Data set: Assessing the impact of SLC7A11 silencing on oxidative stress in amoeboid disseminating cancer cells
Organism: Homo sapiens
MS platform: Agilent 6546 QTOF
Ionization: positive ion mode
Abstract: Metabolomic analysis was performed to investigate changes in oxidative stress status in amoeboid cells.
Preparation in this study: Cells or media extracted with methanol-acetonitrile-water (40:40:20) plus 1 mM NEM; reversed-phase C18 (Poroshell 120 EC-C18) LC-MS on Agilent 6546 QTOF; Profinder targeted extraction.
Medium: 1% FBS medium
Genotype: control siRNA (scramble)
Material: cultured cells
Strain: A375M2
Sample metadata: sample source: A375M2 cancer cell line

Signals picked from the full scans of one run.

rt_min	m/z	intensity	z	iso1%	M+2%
17.21	423.197	2.6e3	-	-	-
17.22	351.192	4.9e3	-	-	-
17.22	462.842	4.5e3	-	-	-
17.22	311.218	3.5e3	-	-	-
17.22	416.835	2.8e3	-	-	-
17.22	108.044	2.7e3	-	-	-
17.24	105.953	6.9e3	-	-	-
17.24	481.259	4.5e3	-	-	-
17.24	808.591	3.7e3	-	-	-
17.24	123.081	2.8e3	-	-	-
17.26	311.254	4.2e3	-	-	-
17.26	338.260	4.0e3	-	-	-
17.26	363.213	2.9e3	-	-	-
17.26	257.302	2.7e3	-	-	-
17.27	556.399	4.6e3	-	-	-
17.27	525.283	3.5e3	-	-	-
17.29	354.866	4.5e3	-	-	-
17.29	533.440	4.2e3	-	-	-
17.29	1067.788	3.5e3	1	66	-
17.29	377.228	3.0e3	-	-	-
17.31	123.079	3.3e3	-	-	-
17.31	809.582	3.2e3	-	-	-
17.31	569.310	2.8e3	-	-	-
17.32	369.346	6.3e3	1	37	-
17.32	285.106	3.6e3	-	-	-
17.34	572.361	3.1e3	-	-	-
17.34	390.880	3.0e3	-	-	-
17.36	220.205	5.2e3	-	-	-
17.36	1084.782	2.9e3	-	-	-
17.37	488.362	6.0e3	1	25	-
17.37	482.403	4.5e3	-	-	-
17.37	351.155	4.0e3	-	-	-
17.37	438.377	3.4e3	-	-	-
17.37	1068.787	2.8e3	-	-	-
17.39	418.879	3.8e3	-	-	-
17.39	943.674	3.3e3	-	-	-
17.39	927.662	3.1e3	-	-	-
17.41	335.181	3.7e3	-	-	-
17.41	393.258	3.2e3	-	-	-
17.41	591.457	3.0e3	-	-	-
17.41	263.161	3.0e3	-	-	-
17.42	251.126	5.0e3	-	-	-
17.42	533.417	3.7e3	-	-	-
17.42	533.434	3.3e3	-	-	-
17.42	447.291	3.0e3	-	-	-
17.44	356.284	2.9e3	-	-	-
17.44	348.324	2.9e3	-	-	-
17.44	327.336	2.8e3	-	-	-
17.44	456.828	2.7e3	-	-	-
17.44	459.328	2.6e3	-	-	-
17.46	295.188	5.9e3	-	-	-
17.46	571.373	4.8e3	-	-	-
17.46	481.261	4.5e3	-	-	-
17.47	363.213	3.2e3	-	-	-
17.47	215.125	2.8e3	-	-	-
17.49	448.216	6.6e3	-	-	-
17.49	444.336	6.2e3	-	-	-
17.49	533.407	3.9e3	-	-	-
17.49	469.146	3.9e3	-	-	-
17.49	761.595	3.0e3	-	-	-
17.51	329.228	6.0e3	-	-	-
17.51	371.275	5.0e3	-	-	-
17.51	399.270	4.5e3	-	-	-
17.51	547.342	4.2e3	-	-	-
17.51	270.314	4.2e3	-	-	-
17.51	400.310	3.6e3	-	-	-
17.51	570.384	3.3e3	-	-	-
17.51	487.373	3.3e3	-	-	-
17.51	1083.796	3.2e3	-	-	-
17.51	229.096	2.9e3	-	-	-
17.51	365.192	2.7e3	-	-	-
17.51	257.266	2.7e3	-	-	-
17.52	504.340	5.7e3	1	43	-
17.52	235.167	2.9e3	-	-	-
17.54	251.162	4.8e3	-	-	-
17.54	325.320	4.4e3	-	-	-
17.54	388.376	4.1e3	-	-	-
17.54	313.234	3.9e3	-	-	-
17.54	572.364	3.0e3	-	-	-
17.56	286.880	7.3e3	-	-	-
17.56	546.277	4.0e3	-	-	-
17.56	787.600	3.4e3	-	-	-
17.56	336.221	3.3e3	-	-	-
17.56	259.165	2.8e3	-	-	-
17.57	304.887	5.1e3	-	-	-
17.57	482.358	4.9e3	1	40	-
17.57	524.295	3.9e3	-	-	-
17.57	261.143	2.9e3	-	-	-
17.57	443.348	2.9e3	-	-	-
17.59	491.129	5.0e3	-	-	-
17.59	624.318	4.8e3	-	-	-
17.59	331.207	3.4e3	-	-	-
17.59	554.440	3.1e3	-	-	-
17.61	306.286	4.0e3	-	-	-
17.61	617.263	3.8e3	-	-	-
17.61	388.387	3.8e3	-	-	-
17.61	809.586	3.5e3	-	-	-
17.61	475.156	3.4e3	-	-	-
17.61	646.298	2.7e3	-	-	-
17.61	762.589	2.6e3	-	-	-
